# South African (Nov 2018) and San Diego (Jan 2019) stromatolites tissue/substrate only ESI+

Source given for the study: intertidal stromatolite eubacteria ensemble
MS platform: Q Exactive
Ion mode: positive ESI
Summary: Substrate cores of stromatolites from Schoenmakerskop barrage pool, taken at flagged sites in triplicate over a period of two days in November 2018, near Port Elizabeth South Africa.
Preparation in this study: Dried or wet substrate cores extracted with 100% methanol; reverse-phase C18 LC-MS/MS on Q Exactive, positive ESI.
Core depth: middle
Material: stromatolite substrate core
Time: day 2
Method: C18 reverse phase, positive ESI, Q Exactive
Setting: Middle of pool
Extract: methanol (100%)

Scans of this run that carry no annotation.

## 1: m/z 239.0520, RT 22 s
84.0444	5
84.9597	4
142.0348	11
152.0192	15
160.0453	4
170.0297	100
174.9912	8
188.0402	30
193.0016	6
210.9520	5
216.0353	35
224.9321	4
234.0458	23

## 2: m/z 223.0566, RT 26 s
100.0242	9
120.0808	6
122.0268	3
131.0188	19
136.0243	6
149.0295	4
154.0348	46
154.0854	4
156.0503	17
159.0139	7
172.0452	6
177.0242	32
182.0296	51
195.0348	5
200.0401	100
205.0968	8
218.0510	13

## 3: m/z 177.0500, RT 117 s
88.9683	8
92.9120	3
107.9506	4
125.9615	7
128.9507	54
135.9454	25
146.9612	33
153.9558	16
158.9614	8
177.0499	100

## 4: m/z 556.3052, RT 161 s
126.0245	5
127.0323	46
143.0278	5
145.0428	12
184.0914	5
185.0979	100
186.1057	47
230.0958	51
268.1537	4
273.0809	4
350.1630	4
417.2195	7
435.2279	6
494.3049	23
512.3145	69

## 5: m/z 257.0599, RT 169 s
84.9596	3
140.0680	37
151.0069	8
169.0170	13
187.0273	8
193.0167	5
211.0275	100
229.0382	57
234.0437	14
252.0540	4

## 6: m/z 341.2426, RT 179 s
79.9722	5
81.0699	8
91.0545	5
107.0862	5
123.0440	7
123.0805	7
126.0549	13
149.0276	5
161.0957	6
161.1318	8
179.1427	7
253.1439	9
272.1855	6
287.1669	7
305.1736	7
305.2223	19
306.2063	70
323.2324	61
324.2170	92
341.2406	100

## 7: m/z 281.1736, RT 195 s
79.0544	37
81.0700	50
91.0541	46
93.0698	53
95.0491	26
95.0855	31
97.0648	27
99.0805	32
105.0697	37
107.0856	41
111.0442	31
113.0597	24
117.0698	22
119.0854	46
121.1011	29
123.0803	27
125.0958	23
127.0751	27
131.0854	46
133.1011	22
137.0961	23
143.0854	22
145.1013	36
147.0804	28
147.1166	42
149.0961	33
157.1014	24
163.1116	22
165.0910	27
173.0960	23
177.0907	25
199.1479	24
217.1588	30
245.1536	62
263.1635	67
281.1718	100

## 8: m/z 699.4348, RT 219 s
87.8712	4
217.0807	13
269.1052	12
349.1990	26
369.1604	5
369.1944	58
371.1797	100
371.2225	6
373.1958	25
375.2166	5
387.2053	10
442.3893	5
699.4349	5

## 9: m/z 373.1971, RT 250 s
93.0698	3
109.0084	2
212.2374	17
285.1452	10
361.8796	3
370.8460	3
373.1973	100

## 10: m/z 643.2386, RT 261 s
137.9967	4
142.9388	6
165.9829	5
176.9156	4
201.8074	5
276.2199	5
311.1583	9
333.2035	29
469.1857	29
478.0826	5
513.1749	34
600.2205	7
615.2443	60
637.4482	5
643.2396	100

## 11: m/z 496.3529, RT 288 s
86.0965	10
104.1069	4
124.9997	5
184.0732	100
236.1491	26
478.3530	9

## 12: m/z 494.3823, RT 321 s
391.3180	29
407.3129	100
494.3814	35

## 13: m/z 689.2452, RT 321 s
428.1841	5
455.1721	21
483.1675	21
487.1985	5
515.1938	6
516.1993	4
555.1860	3
574.2415	19
601.2269	10
602.2374	100
629.2242	23
633.2507	3
643.2352	6
657.2162	13
689.2440	6

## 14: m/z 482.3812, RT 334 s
379.3179	31
395.3128	100
482.3810	36

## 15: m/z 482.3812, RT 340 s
346.2423	3
379.3180	31
395.3130	100
482.3813	36

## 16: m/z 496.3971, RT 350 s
393.3338	30
409.3288	100
496.3969	37

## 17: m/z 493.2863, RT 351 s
91.9735	3
97.0284	100
164.9886	7
194.9995	25
220.9327	4
234.2795	3
237.0095	12
404.7629	3
493.2866	84

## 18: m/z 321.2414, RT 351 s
81.0699	3
93.0699	2
95.0492	3
95.0855	4
99.0806	3
105.0694	2
107.0855	2
109.0648	6
109.1007	2
119.0855	3
121.1008	1
123.0802	1
131.0852	2
133.1011	1
135.0803	1
137.0960	2
147.1166	2
159.1168	1
161.1328	2
163.1115	2
165.1273	42
173.1322	2
177.1270	4
179.1425	1
191.1428	3
261.2210	5
271.2051	2
289.2159	27
303.2326	1
321.2403	100

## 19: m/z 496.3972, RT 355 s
393.3337	29
409.3287	100
496.3970	36

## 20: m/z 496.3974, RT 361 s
393.3338	31
409.3287	100
496.3968	39

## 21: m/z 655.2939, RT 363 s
105.0789	12
129.0019	13
224.9620	15
363.0975	20
398.2412	13
408.2547	15
433.9682	14
506.8941	14
516.1746	29
517.2195	16
527.2037	17
543.2390	17
545.2172	15
549.2526	25
561.1837	30
563.2280	22
587.2286	100
595.2007	17
595.2953	33
605.1750	25
609.2697	29
611.2225	19
619.2527	53

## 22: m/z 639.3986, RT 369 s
78.0527	6
84.0485	7
92.0699	6
109.0261	6
130.1511	6
169.1337	6
257.9317	6
298.7893	7
563.3499	15
581.3618	20
607.2510	9
621.3893	18
639.4006	100

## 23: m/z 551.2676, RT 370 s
451.2515	3
453.0739	3
466.1298	3
495.2758	3
523.2696	21
533.2786	38
551.2645	100

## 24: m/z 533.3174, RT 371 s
97.0284	61
164.9894	4
194.9995	13
237.0103	14
255.0207	100

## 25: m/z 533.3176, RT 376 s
97.0284	61
194.9992	13
237.0100	13
255.0205	100

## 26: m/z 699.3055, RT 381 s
76.9677	5
120.0436	8
214.9933	6
248.1694	7
592.2314	11
607.2552	10
617.2390	14
635.2480	15
639.2774	10
645.3776	8
649.2625	17
667.2770	100
699.3053	33

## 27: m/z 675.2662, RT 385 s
442.2000	7
469.1865	33
472.1742	5
501.2135	11
556.2244	3
588.2575	100
615.2451	7
643.2420	5

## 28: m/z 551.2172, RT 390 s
395.2244	11
478.1973	51
505.2228	100
509.4614	12
523.2288	62
533.2784	70

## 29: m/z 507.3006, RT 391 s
97.0284	100
164.9893	5
194.9997	31
219.0010	3
237.0100	14
507.3008	85

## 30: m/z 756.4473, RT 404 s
77.0507	2
116.9838	1
163.1303	2
184.0727	2
259.1283	2
317.1735	5
329.9974	2
347.1827	34
347.2234	2
432.2540	13
483.3091	2
501.3162	3
603.0303	2
630.7552	2
756.4470	100

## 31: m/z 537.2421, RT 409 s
393.2086	14
407.2262	13
409.2395	38
421.2011	14
422.2478	35
437.2773	70
449.1963	27
450.2397	10
481.2596	30
508.2516	14
509.2549	90
509.2910	100
522.2610	26

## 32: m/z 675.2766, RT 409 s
75.0694	4
85.0691	5
294.8881	6
349.3764	5
370.7707	5
583.2290	11
599.2672	9
616.2447	8
643.2515	100
675.2766	15

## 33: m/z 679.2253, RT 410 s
82.9961	5
85.0273	5
221.8257	6
306.3329	5
512.4530	5
541.1600	8
542.1340	7
601.1854	22
619.2022	19
647.1955	8
661.2053	45
679.2299	100

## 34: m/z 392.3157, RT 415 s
84.9815	5
85.0650	12
149.0231	20
152.1434	10
164.1433	9
207.9963	6
220.1700	8
265.7751	6
290.2481	100
308.2583	84
362.7903	14
363.2883	13
392.3194	52

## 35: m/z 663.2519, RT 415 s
109.1010	6
110.1054	4
226.7420	4
271.2557	4
423.2191	5
493.7351	4
505.2229	16
537.2498	100
559.2336	15
587.2246	9
604.2301	14
619.2526	7
647.4415	4

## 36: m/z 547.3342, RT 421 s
83.0492	4
111.0440	100
194.9995	28
251.0258	17
269.0364	92
547.3331	4

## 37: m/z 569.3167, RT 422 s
158.9764	4
167.8272	3
193.2482	3
216.9633	3
216.9813	17
289.0030	10
291.0193	4
341.2646	3
349.1891	3
491.5793	3
569.3152	100

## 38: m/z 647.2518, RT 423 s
109.1013	8
152.8228	5
203.1702	6
204.9404	5
321.2211	6
343.1948	17
375.2277	8
499.2523	7
513.1761	23
521.2574	10
587.2259	12
615.2346	19
647.2477	100

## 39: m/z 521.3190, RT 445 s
104.9677	3
111.0441	100
142.9383	19
194.9998	18
251.0256	10
395.1899	3
521.3203	76

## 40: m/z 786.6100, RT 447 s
86.0965	10
113.0602	3
124.9993	3
184.0734	100
475.4799	3
605.2764	4
699.5552	19
